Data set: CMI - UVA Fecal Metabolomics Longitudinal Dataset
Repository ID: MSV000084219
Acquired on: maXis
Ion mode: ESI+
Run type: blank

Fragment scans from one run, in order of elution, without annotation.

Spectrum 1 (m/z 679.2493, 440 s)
{"peaks": [[160.002, 161], [192.068, 133], [201.977, 122], [244.885, 126], [265.016, 157], [337.103, 594], [365.143, 999], [366.146, 245], [368.294, 161], [393.693, 126]]}

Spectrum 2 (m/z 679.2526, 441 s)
{"peaks": [[337.105, 326], [338.107, 207], [353.290, 284], [365.138, 999], [366.139, 386], [387.721, 151], [552.061, 154], [584.715, 161], [659.066, 140], [677.456, 193]]}

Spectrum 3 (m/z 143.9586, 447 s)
{"peaks": [[77.939, 203], [92.947, 203], [101.948, 193], [114.956, 288], [115.945, 212], [115.965, 999], [116.972, 509], [121.966, 622], [126.966, 189], [131.959, 203]]}

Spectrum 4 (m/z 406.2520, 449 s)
{"peaks": [[91.055, 114], [118.063, 99], [196.109, 251], [197.116, 180], [223.075, 86], [236.803, 75], [314.896, 96], [390.226, 178], [391.242, 127], [406.254, 999]]}

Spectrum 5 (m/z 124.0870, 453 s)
{"peaks": [[84.042, 79], [95.049, 60], [95.088, 43], [101.947, 72], [108.057, 55], [112.949, 76], [116.970, 129], [124.085, 999]]}

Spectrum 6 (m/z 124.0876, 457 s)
{"peaks": [[80.016, 136], [105.073, 79], [115.941, 87], [115.965, 102], [116.974, 341], [120.965, 87], [124.089, 999]]}

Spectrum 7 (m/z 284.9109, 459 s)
{"peaks": [[115.966, 356], [220.869, 375], [233.904, 708], [234.910, 407], [240.878, 342], [256.891, 379], [261.894, 999], [262.906, 522], [263.894, 490], [279.903, 384]]}

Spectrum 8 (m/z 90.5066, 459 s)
{"peaks": [[78.999, 243], [88.006, 999], [89.005, 285]]}

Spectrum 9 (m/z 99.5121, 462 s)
{"peaks": [[78.997, 63], [83.999, 46], [88.004, 537], [89.003, 112], [97.009, 999], [98.004, 158]]}

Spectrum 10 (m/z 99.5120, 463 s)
{"peaks": [[79.000, 96], [79.996, 87], [88.004, 789], [89.003, 81], [94.008, 48], [97.008, 999], [98.010, 159]]}

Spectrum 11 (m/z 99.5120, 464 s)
{"peaks": [[77.935, 51], [78.998, 188], [88.004, 575], [89.003, 105], [91.123, 46], [93.003, 41], [97.009, 999], [98.006, 316]]}

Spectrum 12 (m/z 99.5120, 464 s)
{"peaks": [[78.999, 141], [88.004, 821], [89.002, 270], [97.009, 999], [98.007, 250]]}

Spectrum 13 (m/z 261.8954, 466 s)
{"peaks": [[121.964, 306], [160.932, 298], [172.994, 346], [203.885, 492], [204.010, 290], [230.865, 258], [237.921, 250], [238.003, 338], [244.884, 451], [261.898, 999]]}

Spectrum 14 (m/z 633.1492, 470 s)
{"peaks": [[109.109, 35], [115.076, 37], [207.098, 35], [209.010, 35], [355.071, 45], [356.068, 79], [358.067, 37], [373.106, 35], [631.442, 61], [633.154, 999]]}

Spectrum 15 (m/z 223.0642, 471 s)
{"peaks": [[127.975, 312], [133.013, 532], [157.930, 293], [159.953, 358], [191.002, 999], [196.976, 422], [207.031, 990], [209.010, 715], [209.030, 367], [210.016, 477]]}

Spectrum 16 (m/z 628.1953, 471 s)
{"peaks": [[207.034, 303], [223.065, 712], [225.044, 881], [268.980, 277], [281.055, 294], [285.013, 570], [299.065, 308], [355.071, 999], [356.074, 581], [371.106, 942]]}

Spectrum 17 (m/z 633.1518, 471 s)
{"peaks": [[225.044, 26], [285.015, 28], [299.070, 27], [301.059, 26], [355.074, 29], [356.070, 32], [357.071, 65], [372.102, 26], [373.100, 55], [633.153, 999]]}

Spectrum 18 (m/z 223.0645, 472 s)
{"peaks": [[137.009, 261], [180.981, 327], [191.002, 686], [192.000, 257], [197.972, 290], [200.975, 383], [207.032, 621], [209.010, 570], [211.015, 271], [223.067, 999]]}

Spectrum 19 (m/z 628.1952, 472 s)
{"peaks": [[207.034, 382], [223.064, 881], [225.044, 743], [267.001, 362], [281.052, 401], [285.014, 517], [299.060, 502], [355.071, 958], [356.065, 347], [371.101, 999]]}

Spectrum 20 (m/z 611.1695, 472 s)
{"peaks": [[207.032, 263], [223.065, 551], [225.042, 460], [267.001, 294], [268.977, 297], [285.010, 480], [299.061, 240], [355.072, 999], [356.074, 283], [371.103, 392]]}

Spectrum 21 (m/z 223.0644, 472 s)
{"peaks": [[114.957, 303], [180.983, 406], [182.959, 248], [191.003, 327], [193.984, 279], [207.030, 999], [208.041, 406], [209.012, 490], [210.013, 272], [223.064, 636]]}

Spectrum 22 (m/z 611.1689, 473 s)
{"peaks": [[223.064, 400], [225.043, 422], [267.000, 435], [285.011, 393], [299.063, 265], [355.073, 999], [356.071, 475], [371.100, 537], [372.107, 235], [609.356, 398]]}

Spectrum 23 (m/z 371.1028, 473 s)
{"peaks": [[77.005, 287], [83.102, 206], [91.056, 274], [95.015, 522], [123.044, 229], [285.011, 602], [303.024, 242], [313.293, 374], [331.304, 367], [355.071, 999]]}

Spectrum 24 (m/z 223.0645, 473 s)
{"peaks": [[116.975, 248], [130.942, 282], [137.962, 434], [144.949, 262], [153.954, 289], [192.005, 255], [193.230, 255], [200.974, 599], [207.034, 999], [209.014, 813]]}

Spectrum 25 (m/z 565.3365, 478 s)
{"peaks": [[281.296, 287], [282.279, 471], [283.283, 211], [299.307, 336], [309.336, 275], [310.311, 999], [311.313, 196], [327.346, 373], [547.602, 173], [565.336, 867]]}

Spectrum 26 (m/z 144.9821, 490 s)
{"peaks": [[76.932, 229], [79.056, 163], [103.957, 210], [104.045, 201], [116.972, 344], [119.974, 177], [121.966, 999], [123.966, 158], [127.074, 201], [129.968, 201]]}

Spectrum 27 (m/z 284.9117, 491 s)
{"peaks": [[115.964, 517], [116.971, 753], [174.864, 399], [192.878, 335], [233.899, 778], [235.892, 502], [251.911, 418], [256.890, 418], [261.895, 659], [279.911, 999]]}

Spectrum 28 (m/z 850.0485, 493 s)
{"peaks": [[212.142, 89], [228.906, 147], [281.251, 74], [320.917, 76], [409.758, 67], [429.284, 73], [675.984, 74], [808.000, 999], [808.990, 248], [810.004, 71]]}

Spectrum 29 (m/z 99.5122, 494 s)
{"peaks": [[78.998, 117], [84.992, 50], [88.003, 398], [89.002, 68], [97.009, 999], [98.007, 91]]}

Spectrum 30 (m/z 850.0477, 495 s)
{"peaks": [[184.900, 124], [232.918, 149], [249.894, 119], [317.939, 119], [319.941, 218], [563.960, 174], [655.978, 119], [807.909, 135], [808.001, 999], [808.998, 389]]}
